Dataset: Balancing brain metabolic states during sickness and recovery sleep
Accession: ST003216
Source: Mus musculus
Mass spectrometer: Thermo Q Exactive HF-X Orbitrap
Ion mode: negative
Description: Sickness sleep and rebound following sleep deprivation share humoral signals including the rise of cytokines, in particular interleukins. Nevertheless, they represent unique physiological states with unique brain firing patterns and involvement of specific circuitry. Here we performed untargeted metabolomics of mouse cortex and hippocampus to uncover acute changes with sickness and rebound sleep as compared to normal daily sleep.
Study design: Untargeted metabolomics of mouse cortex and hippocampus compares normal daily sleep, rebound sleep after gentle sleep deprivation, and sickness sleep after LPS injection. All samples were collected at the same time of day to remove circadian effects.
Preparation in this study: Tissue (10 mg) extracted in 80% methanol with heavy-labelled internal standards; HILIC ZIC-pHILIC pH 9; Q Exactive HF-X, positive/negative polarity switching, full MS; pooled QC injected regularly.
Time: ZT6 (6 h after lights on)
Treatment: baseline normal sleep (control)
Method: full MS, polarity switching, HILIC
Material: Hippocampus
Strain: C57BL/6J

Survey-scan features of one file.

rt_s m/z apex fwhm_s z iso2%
108 111.0564 8.6e5 6 - -
108 98.0247 8.5e5 4 - -
108 97.0407 8.2e5 7 - -
108 112.0515 7.5e5 38 - -
108 201.0777 7.2e5 4 - -
108 159.0307 7.2e5 4 - -
108 201.1133 6.4e5 6 - -
108 156.0666 6.0e5 4 - -
108 143.0349 5.5e5 4 - -
108 114.0196 5.2e5 6 - -
108 122.0723 5.0e5 7 - -
108 130.0509 4.9e5 7 - -
108 112.0403 4.5e5 4 - -
108 170.0823 4.4e5 6 - -
108 110.0247 4.2e5 4 - -
108 96.0091 4.2e5 4 - -
108 88.0404 4.0e5 6 - -
108 119.0351 4.0e5 12 - -
108 158.0822 3.9e5 3 - -
108 159.1026 3.9e5 4 - -
108 227.0698 3.7e5 3 - -
108 72.9931 3.6e5 4 - -
108 297.1344 3.5e5 4 - -
108 199.0619 3.5e5 4 - -
108 94.0298 3.3e5 7 - -
108 185.0462 3.2e5 4 - -
110 78.9590 1.1e6 17 - -
110 87.0087 1.0e6 4 - -
110 244.1190 9.6e5 10 - -
110 147.0301 6.3e5 12 - -
110 202.0388 6.2e5 3 - -
111 188.0928 2.2e6 6 1 -
111 179.0114 1.3e6 9 - -
111 187.0975 1.0e6 5 - -
111 237.0915 6.9e5 5 - -
112 169.0982 4.0e6 7 1 -
112 170.9968 1.4e6 11 - -
112 102.0560 1.1e6 10 - -
112 86.9747 6.0e5 10 - -
113 123.0216 3.9e6 9 1 -
113 138.0196 3.6e6 10 - -
113 156.9460 1.5e6 6 - -
113 242.1035 6.9e5 10 1 -
113 234.9234 6.2e5 9 - -
113 306.0765 3.2e5 16 - -
113 215.0924 3.0e5 11 - -
114 128.0352 3.7e6 24 1 -
114 140.0716 4.1e5 13 - -
114 139.0163 3.4e5 8 - -
114 116.9284 3.3e5 13 - -
115 75.0085 2.5e6 5 - -
116 377.1420 4.6e5 17 1 -
116 150.0040 3.4e5 11 - -
121 77.0129 3.0e6 6 - -
122 172.9577 4.2e5 17 - -
123 93.0345 4.3e6 7 - -
123 695.4288 6.0e5 12 - -
124 75.0069 2.4e6 7 - -
124 75.0142 2.3e6 4 - -
125 166.0510 3.0e5 65 - -
126 93.0345 4.6e6 9 - -
126 101.0607 4.4e6 7 - -
126 284.2675 3.9e6 28 - -
126 138.0195 3.8e6 12 - -
126 129.0920 2.4e6 12 - -
126 84.0090 2.0e6 67 - -
129 123.9019 5.7e5 21 - -
130 73.0295 2.1e6 9 - -
130 842.5563 3.6e5 16 - -
132 138.0195 3.5e6 3 - -
132 106.0409 1.1e6 7 - -
133 75.0137 3.5e6 4 - -
133 128.0352 2.3e6 4 - -
133 74.9968 1.1e6 12 - -
134 157.1232 4.6e6 10 - -
134 115.0764 4.2e6 8 - -
134 114.9362 1.2e6 49 - -
135 121.0294 4.4e6 12 - -
135 138.0195 3.6e6 31 - -
135 219.1753 3.3e6 108 - -
135 73.0295 2.3e6 6 - -
135 105.9358 6.4e5 16 - -
137 101.0607 4.3e6 4 - -
137 129.0920 2.5e6 8 - -
137 121.0406 2.3e6 11 - -
138 143.1076 3.3e6 15 - -
138 116.9343 5.1e5 49 - -
139 135.9708 4.0e5 35 - -
141 101.0607 4.2e6 4 - -
142 108.9961 3.0e5 28 - -
143 87.0450 3.4e6 20 - -
143 138.0197 3.3e6 8 - -
143 179.0114 1.4e6 41 1 -
143 117.0556 9.3e5 7 - -
145 121.0294 4.3e6 21 - -
148 109.0405 1.4e6 4 - -
148 83.0250 1.3e6 6 - -
149 89.0243 3.6e6 8 - -
149 121.0406 2.9e6 10 - -
150 73.0295 2.1e6 6 - -
150 171.1389 1.7e6 44 - -
151 133.0518 8.5e5 12 - -
153 93.0345 4.2e6 31 - -
153 83.0250 4.1e6 6 - -
153 143.1076 3.5e6 34 - -
153 82.0410 1.3e6 9 - -
156 135.9449 9.1e5 10 - -
157 109.0406 4.5e6 10 - -
157 132.0566 3.5e6 12 - -
157 133.0519 2.3e6 9 - -
157 147.0675 1.8e6 8 - -
157 157.0519 1.7e6 7 - -
157 171.0677 1.5e6 6 - -
157 173.0831 1.1e6 3 - -
157 213.0893 8.1e5 4 - -
157 200.0941 6.6e5 7 - -
157 184.0627 5.4e5 6 - -
157 216.0889 5.0e5 6 - -
157 185.0834 4.7e5 11 - -
157 156.0566 4.4e5 6 - -
157 187.0623 4.4e5 7 - -
157 210.0784 4.2e5 4 - -
157 188.0941 4.2e5 6 - -
157 227.1051 3.1e5 7 - -
157 158.0471 3.0e5 9 - -
158 87.0087 1.4e6 11 - -
158 115.0036 3.5e5 16 - -
159 101.0607 4.4e6 30 - -
159 154.0873 9.8e5 30 - -
160 115.9206 4.4e5 8 - -
161 255.2329 4.3e6 72 - -
161 157.1233 3.9e6 13 - -
161 130.9441 5.4e5 9 - -
161 116.9284 4.9e5 31 - -
163 241.0722 6.4e5 21 - -
165 68.0141 1.2e6 7 - -
165 339.1998 3.3e5 30 - -
166 145.0519 4.4e6 4 - -
166 132.0566 4.2e6 9 - -
166 133.0519 4.0e6 4 - -
166 120.0566 3.9e6 8 - -
166 147.0675 2.4e6 4 - -
166 159.0675 1.9e6 4 - -
166 157.0519 1.8e6 4 - -
166 171.0676 1.8e6 4 - -
166 265.1478 1.2e6 37 - -
166 524.2784 1.0e6 11 1 -
166 100.0403 5.0e5 31 - -
166 185.0832 4.7e5 4 - -
166 179.0938 3.7e5 18 - -
166 176.0828 3.0e5 4 - -
167 500.2785 6.5e5 15 1 -
167 173.0469 4.7e5 6 - -
167 462.2992 4.1e5 10 1 -
167 147.0310 3.4e5 4 - -
169 75.0037 5.1e5 11 - -
170 87.0087 3.3e6 12 - -
171 111.0563 2.2e6 8 - -
171 81.0458 1.8e6 16 - -
171 171.0676 1.6e6 6 - -
171 97.0406 1.3e6 8 - -
171 68.0141 1.2e6 3 - -
171 104.0254 1.1e6 8 - -
171 123.0675 1.0e6 7 - -
171 134.0597 9.0e5 8 - -
171 114.0195 5.4e5 16 - -
171 65.9984 5.3e5 16 - -
171 67.0301 4.4e5 16 - -
171 106.0326 3.7e5 13 - -
171 80.0254 3.6e5 16 - -
172 82.0298 1.1e6 9 - -
172 66.0097 4.5e5 12 - -
174 133.9917 2.4e6 6 - -
174 248.0799 2.0e6 24 2 -
174 190.0543 1.4e6 7 - -
174 137.9404 1.2e6 16 - -
174 311.1686 8.5e5 31 1 -
174 480.3096 5.3e5 15 - -
174 80.9651 4.2e5 56 - -
174 279.1634 4.0e5 31 - -
174 136.9913 3.1e5 4 - -
175 118.0410 4.4e6 8 - -
175 105.0458 4.3e6 8 - -
175 148.0516 4.2e6 8 - -
175 172.0628 4.0e6 4 1 16
175 124.0515 3.8e6 8 - -
175 171.0677 3.7e6 3 1 8
175 186.0785 3.6e6 8 1 7
175 159.0676 3.4e6 7 1 -
175 122.0359 3.4e6 7 - -
175 136.0515 3.3e6 8 1 -
175 148.0628 3.2e6 4 - -
175 110.0359 3.1e6 7 - -
175 90.0097 2.8e6 4 - -
175 135.9450 2.7e6 20 - -
175 175.0625 2.6e6 7 1 -
175 198.0785 2.3e6 7 1 -
175 150.0672 2.2e6 13 - -
175 213.0894 2.2e6 8 - -
175 135.0675 2.2e6 8 - -
